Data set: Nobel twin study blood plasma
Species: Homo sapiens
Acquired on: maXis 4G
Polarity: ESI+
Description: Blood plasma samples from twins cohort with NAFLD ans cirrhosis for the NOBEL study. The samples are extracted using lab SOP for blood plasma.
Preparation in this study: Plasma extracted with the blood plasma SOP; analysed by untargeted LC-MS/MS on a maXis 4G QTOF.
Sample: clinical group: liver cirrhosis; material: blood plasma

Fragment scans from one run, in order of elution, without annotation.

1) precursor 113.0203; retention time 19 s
# 质荷比	相对强度
87.5138	1016
113.0207	10000

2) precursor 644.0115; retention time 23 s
# 质荷比	相对强度
150.1012	491
162.0486	409
164.9259	409
170.0907	396
203.0529	1624
204.0626	464
214.1108	505
221.0571	464
234.9735	1037
278.0887	409
300.0645	532
304.0300	423
316.9179	396
325.0176	423
328.9504	409
350.9038	464
387.8833	600
399.8064	437
417.9769	518
429.0247	655
458.8585	600
462.9688	437
468.9911	450
524.8785	437
549.9114	437
574.9233	478
578.8647	437
644.0112	10000

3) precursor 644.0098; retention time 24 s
# 质荷比	相对强度
154.0431	674
176.0630	573
180.8970	607
192.0574	641
203.0514	1821
219.0334	809
226.0414	590
231.9553	557
248.9955	674
254.0675	826
254.8261	573
270.9478	692
284.0079	557
304.9282	692
348.9157	573
350.8956	573
351.9120	607
360.1026	978
371.0132	641
396.8894	624
403.0203	624
424.9922	658
463.9249	540
493.9734	624
498.9940	573
566.8492	540
641.2069	674
644.0160	10000

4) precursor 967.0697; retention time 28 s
# 质荷比	相对强度
114.0641	1031
149.0463	703
173.0712	732
203.0497	852
229.8855	448
245.9372	613
250.9057	837
301.9702	463
304.9693	478
317.9303	493
321.9240	1002
321.9740	523
322.0212	568
431.9647	553
450.0448	478
451.9602	493
471.9644	658
517.8569	493
541.8645	553
567.9726	508
608.5650	463
614.9932	478
723.8099	807
753.5646	538
768.8262	493
776.7888	523
922.0103	10000
923.0342	553

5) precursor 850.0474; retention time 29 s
# 质荷比	相对强度
149.0187	1549
155.9812	726
162.9636	726
174.0386	1432
195.0210	823
236.9597	941
237.9354	745
248.0219	980
278.0872	1372
391.9489	686
408.9868	726
411.9462	765
427.9457	863
451.9522	804
469.9639	1000
485.8234	745
509.9454	765
512.8309	686
524.1785	686
625.4816	765
632.7516	706
675.9634	1216
676.0059	1157
676.9752	843
808.0007	10000
808.3369	726
809.0078	1177
850.0550	3921

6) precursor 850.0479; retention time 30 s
# 质荷比	相对强度
175.9800	676
204.0559	430
208.0231	553
227.9248	1044
248.9127	1459
263.9481	522
290.9284	446
294.9546	784
316.0288	630
353.9476	568
361.9662	476
397.9089	446
407.0424	461
428.8618	461
432.0483	538
450.0322	538
486.9748	492
504.0655	707
516.9500	507
543.9646	737
628.9249	507
675.9891	968
676.8101	630
677.0168	461
760.8798	676
808.0062	10000
809.0088	1152
850.0444	1827

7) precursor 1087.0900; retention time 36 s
# 质荷比	相对强度
81.8721	308
120.0794	924
132.0493	219
147.0469	255
165.0773	261
166.0840	2180
167.0895	356
168.0610	1202
245.9338	344
247.9277	326
250.9124	249
278.0801	883
319.9275	320
339.9388	314
341.9371	575
451.9467	219
565.9659	302
586.9238	219
649.8445	284
677.9750	782
678.9936	349
750.8358	219
774.7354	231
789.9772	800
922.0125	10000
923.0040	2927
924.0179	580
944.0070	314

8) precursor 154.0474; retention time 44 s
# 质荷比	相对强度
97.0636	2703
108.9862	3603
112.0074	1081
116.9340	2972
134.9353	3244
136.0413	1622
137.0784	3422
139.1656	1171
154.0489	10000

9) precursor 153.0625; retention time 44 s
# 质荷比	相对强度
98.9997	1154
110.9673	795
116.9286	692
125.0015	1051
133.9203	923
135.1011	743
135.9481	667
136.0364	692
138.0456	974
139.0521	1051
141.0316	1230
153.0633	10000

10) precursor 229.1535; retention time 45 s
# 质荷比	相对强度
84.9590	1121
92.8986	588
97.0630	784
97.9696	560
106.9913	897
108.9097	924
127.0342	728
130.0845	812
142.0892	1372
144.0679	897
145.0235	924
146.9929	924
157.1304	532
158.9932	1597
159.0258	897
161.0378	924
161.9284	1204
163.9632	645
168.0883	1121
181.0392	1093
183.0215	1064
201.0025	952
202.0585	812
204.9701	784
210.9603	308
229.1554	10000

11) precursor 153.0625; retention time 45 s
# 质荷比	相对强度
106.9906	639
109.0764	1500
125.0013	639
126.0514	1000
128.9426	944
136.0368	2056
153.0638	10000

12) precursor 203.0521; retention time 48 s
# 质荷比	相对强度
84.9594	1284
97.9677	1180
98.9723	1702
100.9266	1354
102.9443	1215
118.9443	3057
119.0279	972
125.0994	2118
136.9512	2952
141.0588	1493
141.9571	5938
145.0621	2048
145.9272	1146
148.8761	1354
154.9630	938
154.9813	1250
156.0108	868
159.9697	3020
160.9683	3645
160.9874	2222
161.0181	903
161.0971	1423
163.0265	938
178.9730	2812
179.0027	4062
186.0750	1215
188.0655	1215
203.0496	10000

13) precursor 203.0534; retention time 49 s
# 质荷比	相对强度
84.9598	3259
90.9465	1451
91.9524	1322
97.9718	2839
100.9311	2258
104.9642	1161
113.9678	1355
118.9410	8130
119.9412	1226
127.0251	1613
136.9528	1129
141.9580	6353
142.9835	1322
143.0016	1903
146.0685	1097
148.9787	2290
154.9805	1097
156.0943	1355
158.9739	1129
159.9673	10000
161.0151	1516
162.0094	2194
163.1182	1290
179.0179	1290
181.0332	1451
187.1088	1097
193.0239	1194
203.0517	6904

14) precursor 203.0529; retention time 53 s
# 质荷比	相对强度
84.9589	5186
97.9684	1306
100.9315	1008
114.9833	2201
115.0516	1268
118.9414	6455
119.9428	1530
126.1563	1530
131.9738	1306
136.9507	2947
141.9580	4478
142.9745	1418
143.0061	1194
143.9629	1231
144.8517	1343
155.9967	1567
159.0490	1343
159.9668	10000
160.9663	1754
160.9902	1418
161.0088	1119
167.1123	1829
177.9745	2426
178.9427	1045
179.0027	1493
179.0232	970
181.0335	1157
203.0536	3208

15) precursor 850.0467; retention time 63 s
# 质荷比	相对强度
130.1326	619
160.0025	619
188.0626	679
209.9247	679
218.9686	619
233.9033	718
236.9628	1058
244.0303	679
269.9348	659
299.9714	718
317.9419	818
329.8746	638
332.9614	1118
350.1132	659
374.0070	638
421.9251	679
471.9680	1098
484.0039	659
552.9152	798
580.3450	699
586.4261	898
655.9914	978
665.4532	739
675.9683	958
808.0049	10000
808.6572	778
809.0024	2316
850.0389	1797

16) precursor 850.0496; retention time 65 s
# 质荷比	相对强度
143.0388	842
155.9789	550
164.9621	447
210.0532	464
225.9273	515
227.9285	619
228.9033	687
254.9460	825
263.1320	653
294.0391	619
307.7792	464
332.3211	807
341.8949	515
411.9377	464
412.3369	481
443.8861	567
451.9452	584
463.9698	515
491.2498	550
497.1104	550
656.1021	464
675.9990	739
688.4115	584
708.7848	533
807.9133	515
807.9994	10000
809.0002	1719
850.0543	2217

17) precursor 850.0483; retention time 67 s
# 质荷比	相对强度
185.9491	959
209.0871	887
232.9196	1055
236.9612	1103
257.9293	839
278.9288	767
299.9216	671
322.9337	887
340.9417	1223
360.9581	839
388.7001	720
431.9434	983
432.1237	720
469.0829	792
484.1529	767
528.1978	695
563.9653	695
583.9587	815
644.0452	839
678.8719	720
680.5155	767
736.6671	983
768.5413	1343
791.0070	767
808.0056	10000
809.0057	3142
810.0506	1055
850.0409	2759

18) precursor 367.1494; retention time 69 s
# 质荷比	相对强度
115.0554	833
144.0782	2917
146.0620	926
151.0409	856
156.0822	2546
160.0733	1343
168.0798	1389
170.0649	787
182.0597	2061
184.0759	2198
188.0699	2037
212.9554	949
224.0841	833
229.0993	1134
236.0729	787
247.1059	5854
250.9804	856
258.1160	1459
264.1187	833
266.0870	833
276.1114	1065
280.0762	810
288.0729	810
296.0963	949
303.1206	949
323.9617	903
349.1407	1134
367.1485	10000

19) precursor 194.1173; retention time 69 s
# 质荷比	相对强度
100.9547	1194
100.9875	1106
109.0986	1416
117.0339	1062
120.0445	1239
135.0397	3672
138.0685	1151
143.0495	2168
150.0749	1637
151.9503	1593
156.8125	531
167.0291	1504
170.9590	1372
175.0934	1151
176.0276	929
176.1040	1637
177.0549	1858
191.0105	1504
194.1183	10000

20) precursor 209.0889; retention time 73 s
# 质荷比	相对强度
83.0833	309
104.9946	360
110.9848	565
111.0473	334
120.0427	309
121.0654	424
136.0766	437
137.1336	617
146.0594	681
148.0332	424
148.1087	347
149.0205	720
151.0376	514
158.9782	270
184.9535	578
185.2138	720
190.0925	296
191.0643	475
192.0659	643
192.9317	386
207.1092	373
209.0900	10000

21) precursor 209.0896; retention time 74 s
# 质荷比	相对强度
85.0276	613
88.9485	189
118.0621	330
122.9770	267
131.0427	692
131.0915	676
136.1187	519
137.0796	299
147.0252	440
147.0649	487
148.9765	550
164.9818	346
167.0842	472
169.0477	566
180.0088	409
180.0842	472
181.0348	393
186.0091	472
190.0538	503
192.0702	519
207.1132	487
209.0911	10000

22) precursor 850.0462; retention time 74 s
# 质荷比	相对强度
197.9592	437
227.9269	450
228.9115	410
229.9208	424
232.9192	781
241.1122	450
245.9370	742
246.9221	437
248.0050	464
337.9409	410
350.1172	450
359.9417	543
399.8953	609
412.0809	437
431.9376	450
470.0804	424
537.1197	530
602.1322	688
660.9639	450
675.9886	410
688.0740	450
691.9429	556
708.3843	437
744.8668	437
808.0027	10000
809.0150	1788
809.9946	490
850.0448	2463

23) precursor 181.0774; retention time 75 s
# 质荷比	相对强度
86.0939	1135
100.0868	792
113.9641	1715
122.0539	501
130.0349	1003
130.9771	1663
131.9683	871
137.0459	607
139.0530	369
140.0519	1320
141.9574	10000
157.9326	765
158.9690	634
159.9677	6621
177.9810	818
179.0301	475
181.0773	9048

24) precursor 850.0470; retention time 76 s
# 质荷比	相对强度
155.9798	479
166.0923	688
175.9904	869
209.0879	2695
211.0699	659
218.9684	509
228.9070	1168
236.9585	554
248.9156	748
269.0664	479
277.0006	509
299.9283	584
319.7227	629
323.0090	614
339.9348	778
391.9199	509
475.3902	569
515.0814	748
563.9700	494
611.2214	674
655.9756	644
695.9982	614
698.3051	494
808.0046	10000
808.9744	1048
809.0149	1227
812.7210	539
850.0530	2830

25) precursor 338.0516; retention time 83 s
# 质荷比	相对强度
114.0254	267
126.0922	809
138.9550	228
146.0516	431
150.0022	320
154.0908	228
155.0370	3235
155.0818	222
157.0287	254
161.0275	496
171.1082	365
171.9971	254
188.0653	333
189.0254	8521
189.0732	248
190.0296	646
191.0213	502
191.0497	241
235.0756	228
242.0494	352
245.0847	287
259.0230	235
259.0794	10000
260.0773	424
291.0752	222
294.9896	280
336.1548	372
338.0502	1526

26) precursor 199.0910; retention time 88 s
# 质荷比	相对强度
85.0276	212
124.0784	578
126.0911	10000
127.0937	2007
139.9791	217
141.0480	263
141.9912	268
148.8169	201
157.9877	2781
171.9702	361
172.9818	212
174.9858	279
175.9987	882
182.0256	1001
184.0041	320
184.9749	309
186.0056	372
189.0690	294
190.0821	650

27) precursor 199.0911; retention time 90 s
# 质荷比	相对强度
98.0584	346
98.0996	201
126.0629	312
126.0911	10000
127.0958	944
139.9785	807
141.9915	323
153.0982	219
155.9742	242
157.9895	2056
158.9952	260
167.9901	201
171.9649	260
173.9876	234
175.0139	305
176.0006	1000
182.0256	1933
183.0273	439
184.9749	204
185.0724	212
185.9812	219
187.9586	238
188.0030	234

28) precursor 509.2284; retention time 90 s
# 质荷比	相对强度
110.9777	362
124.0060	1125
142.0169	415
154.0762	481
160.0253	573
166.0517	645
171.1120	481
182.0483	349
193.0939	744
209.0606	7070
210.0688	586
210.0848	474
227.0700	10000
228.0689	592
245.0370	586
245.0804	6924
246.0844	652
275.1425	369
339.1247	1066
340.1239	599
340.1497	421
357.1320	4695
358.1392	619
361.1460	764
375.1343	448
379.1672	3201
380.1666	415
509.2285	3252

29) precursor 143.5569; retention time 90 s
# 质荷比	相对强度
85.0292	1527
97.0967	1774
107.0822	1724
113.9627	3301
123.0437	1871
126.0915	10000
127.0398	1921
132.0499	6948
132.9320	887
133.0469	1970
140.0367	1823
141.0524	1035
142.0032	936

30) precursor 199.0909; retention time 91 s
# 质荷比	相对强度
98.0584	368
98.0988	231
124.0750	294
126.0907	10000
127.0934	1111
139.9793	939
141.9942	907
142.0497	273
155.9714	231
157.9889	4054
165.9926	231
167.9855	918
171.9677	1093
173.9832	238
176.0013	1591
182.0256	2056
183.0226	224
184.9790	221
185.9876	343
187.9634	231
188.0022	231
189.0696	315

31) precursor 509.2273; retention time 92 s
# 质荷比	相对强度
84.9600	482
119.0714	403
124.0069	2042
140.0024	464
164.0362	456
168.0300	649
193.0977	868
209.0587	7090
218.0704	429
227.0697	10000
245.0451	500
245.0791	6216
246.0830	535
263.0936	464
281.0684	429
335.1501	456
338.0652	544
338.1354	456
339.1177	1709
347.2385	421
357.1331	4487
358.1333	955
361.1443	552
375.1406	596
379.1693	4670
380.1608	1279
383.1495	421
509.2328	4102

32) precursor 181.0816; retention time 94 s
# 质荷比	相对强度
87.9456	1715
95.9701	1213
97.9696	1339
113.9601	1255
116.9670	1255
118.9449	1046
123.0385	1339
134.0593	1715
134.9660	1171
135.0748	1339
139.9641	1004
140.9493	1548
141.9164	1088
141.9587	8286
157.9667	1171
159.9687	10000
161.0655	1381
165.0522	1088
179.1210	1674

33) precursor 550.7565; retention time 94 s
# 质荷比	相对强度
115.9587	3140
124.0407	2231
155.0811	1777
167.0324	2727
177.0529	1653
214.0710	1611
235.1125	1570
237.0010	1694
248.1160	1694
256.0841	1570
265.0258	1818
272.0609	1611
274.0911	10000
292.0953	2190
311.0529	2273
316.1868	2231
364.1028	1653
371.0077	1528
427.2769	1528
428.0011	2107
429.0272	1653
444.2770	1736
445.3030	2190
452.9604	1653
497.1154	2148
526.9959	3843
527.4838	1694
543.5100	2148

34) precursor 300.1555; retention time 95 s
# 质荷比	相对强度
83.0089	859
85.0765	881
93.0347	776
99.0781	1153
123.0095	734
126.0920	9746
127.0833	1216
130.0669	755
134.0566	922
135.0332	797
139.0853	755
150.0588	1132
154.0860	10000
155.0907	1006
156.0684	692
174.0587	797
180.9108	671
185.0672	692
195.0999	797
198.0192	1824
236.0132	964
254.1472	755
256.0752	1237
261.0074	671
277.0912	797
282.8566	671
298.0811	797
300.1516	2474

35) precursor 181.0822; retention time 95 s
# 质荷比	相对强度
91.9505	1544
97.9688	1788
108.9147	772
113.9650	1219
123.0130	1951
123.0416	1301
123.0766	813
124.0530	3374
128.9710	1179
131.9731	1666
132.0481	1830
137.0942	1666
139.9648	1342
141.9587	10000
151.0517	1342
152.9560	1301
157.9748	1586
159.9698	4229
161.9739	1219
162.0164	1708
170.0742	1179
171.0934	2725
181.0826	6665

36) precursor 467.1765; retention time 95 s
# 质荷比	相对强度
86.0589	1153
123.0636	1874
130.0519	1066
130.9947	1124
165.0774	1268
227.0758	1210
246.1022	1009
257.1062	894
270.1271	951
291.1457	5996
292.0328	980
292.1459	1095
296.0740	1009
297.0833	980
299.1136	951
300.1165	951
333.0142	1066
333.1586	1038
342.1125	1066
346.1039	1038
355.1951	1210
357.1582	894
362.1583	1239
382.7158	951
404.3231	922
406.1109	1095
465.2177	1239
467.1794	10000

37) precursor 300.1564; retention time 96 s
# 质荷比	相对强度
84.9572	2146
126.0862	4292
128.9498	2258
134.0593	8812
141.0226	1921
143.0382	3276
154.0833	5254
164.0598	2258
187.0249	1977
197.8931	1807
198.0216	10000
202.0750	1751
205.0682	2089
209.0585	2654
228.9967	2203
237.1084	3276
252.0591	2203
256.0494	1694
256.0671	1977
260.9987	1751
263.1201	2146
272.0771	2654
281.1472	2203
282.1288	1751
283.1540	2089
289.1172	1751
298.1359	1863
298.1678	2089

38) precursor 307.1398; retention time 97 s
# 质荷比	相对强度
125.0588	413
154.9428	495
170.1151	619
176.0714	440
187.0649	564
194.0753	564
200.0711	564
216.0576	949
220.1342	536
221.1781	1004
226.0123	440
228.0620	426
231.0854	963
232.0965	922
233.0274	591
242.0813	701
243.0870	2517
244.0916	454
245.0446	853
257.1049	935
259.0810	6025
260.0979	454
274.1100	4141
289.0049	550
289.1281	3921
290.1364	770
305.1596	4043
307.1420	10000

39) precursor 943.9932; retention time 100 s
# 质荷比	相对强度
154.0544	909
189.0802	829
193.0948	3850
195.0948	829
243.1328	1069
248.1502	1390
260.9784	749
266.1036	1069
317.8864	1337
333.0302	883
352.1284	909
361.8522	936
367.9044	749
497.2741	1042
498.4949	963
589.1962	1123
602.0679	856
677.9979	1310
692.0977	1096
694.4177	1577
699.0687	856
753.9532	749
756.1450	883
790.2078	775
820.0044	909
865.7454	802
941.0305	909
943.9894	10000

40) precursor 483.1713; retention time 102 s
# 质荷比	相对强度
102.0564	337
149.0753	418
159.0447	388
167.0345	357
182.1485	347
197.0810	367
231.0885	439
241.1089	327
249.0977	428
259.0811	623
259.1129	418
262.1003	378
275.1123	551
277.0939	2336
278.0972	367
291.1109	949
307.1400	10000
308.1406	1346
309.1495	612
319.1473	378
329.0130	449
360.9514	337
366.0801	367
371.0995	551
381.1979	378
415.1858	367
445.1126	357
483.1707	5713

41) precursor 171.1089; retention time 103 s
# 质荷比	相对强度
126.0906	10000
127.0937	520
154.0866	1365

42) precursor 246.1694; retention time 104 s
# 质荷比	相对强度
85.0273	3157
86.0317	324
130.0600	360
133.9733	243
141.9907	288
146.9596	216
162.1106	243
167.9953	180
172.0936	234
177.9775	171
186.9698	225
187.0992	800
203.0194	270
203.8975	216
209.0766	234
226.9977	243
228.0486	342
228.1912	315
231.1405	369
246.1712	10000

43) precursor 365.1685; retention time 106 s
# 质荷比	相对强度
126.0906	419
172.0958	419
193.0948	1687
194.0792	10000
195.0862	2839
196.0841	271
363.1611	909

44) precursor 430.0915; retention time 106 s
# 质荷比	相对强度
99.0539	1318
108.0453	943
118.8943	426
121.0754	300
126.0894	651
146.0702	359
156.0109	4216
158.9949	342
171.0945	334
172.0940	559
174.0224	810
175.0839	334
183.0560	351
193.0579	426
194.0476	334
195.0931	501
218.1627	417
254.0579	10000
255.0603	977
256.0577	409
257.0599	709
257.0989	501
257.9757	351
293.0791	367
296.0654	359
314.9906	317
370.1422	300
402.1942	342

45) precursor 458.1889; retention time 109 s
# 质荷比	相对强度
123.0662	413
245.0990	375
261.0946	403
270.0738	553
275.1125	298
287.0369	234
287.0999	10000
288.1026	1974
289.1037	206
291.1453	3979
292.1458	288

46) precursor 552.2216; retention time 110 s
# 质荷比	相对强度
115.9630	1241
207.1007	1313
246.0560	1313
252.8853	1533
285.0569	1277
291.1479	10000
292.0500	1752
300.0753	2043
302.2387	1678
307.0598	1862
355.0674	1241
361.9964	1423
376.0036	1241
381.1345	1825
382.9787	1241
386.4720	1350
395.4825	1825
399.1371	3176
418.9622	1387
428.2917	1277
461.9856	1533
470.9777	1898
478.9145	1460
508.4998	1387
519.4902	1862
526.9904	5874
527.9867	2263
537.4913	1460

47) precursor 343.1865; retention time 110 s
# 质荷比	相对强度
126.0916	2277
127.0891	563
133.0883	614
135.0820	818
171.1023	10000
172.0990	5396
173.0839	716
183.0562	716
185.0107	793
186.1228	665
191.0820	895
193.0906	588
194.9289	665
214.1318	870
247.2303	946
253.1160	895
277.9024	793
283.0764	818
295.1955	409
302.9081	435
326.1158	690
327.2021	2123
341.2673	921
343.1859	435

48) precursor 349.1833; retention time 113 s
# 质荷比	相对强度
83.0225	687
84.0790	602
107.0699	533
133.0846	619
138.1354	344
139.9981	567
140.9652	430
164.9782	790
170.9123	687
172.8320	430
173.0524	481
181.0179	292
187.0991	395
205.0692	704
216.9589	481
229.0847	533
250.0523	498
250.1040	636
265.0793	790
271.0590	292
280.9938	361
287.0959	533
291.1520	1117
301.0729	309
306.1750	498
340.1572	515
347.0680	361
349.1818	10000

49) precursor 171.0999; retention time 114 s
# 质荷比	相对强度
77.0126	852
124.0863	467
126.0913	10000
127.0722	811
127.0962	1765
129.1688	264
131.9288	629
135.1128	487
138.0564	751
150.0129	568
152.9524	832
153.0917	690
154.0852	2231
155.0975	345
165.0586	649
171.0981	2981

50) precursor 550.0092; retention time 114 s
# 质荷比	相对强度
100.9950	1168
112.0848	1375
133.9681	2474
155.0837	1237
159.0717	1443
186.9924	1340
193.0979	1306
206.9977	1168
229.8734	1272
229.9200	1340
244.9800	1203
262.1003	2062
279.1224	1306
291.1446	5635
292.1522	1512
311.1123	1306
394.9981	1272
408.2080	1306
414.9657	1547
498.4953	2234
510.5067	1409
518.5137	1993
526.9930	10000
527.4892	1855
528.0132	1443
528.6367	1478
531.2199	1787
535.5587	1649

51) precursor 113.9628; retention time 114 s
# 质荷比	相对强度
87.0430	796
90.9465	1459
113.9619	10000
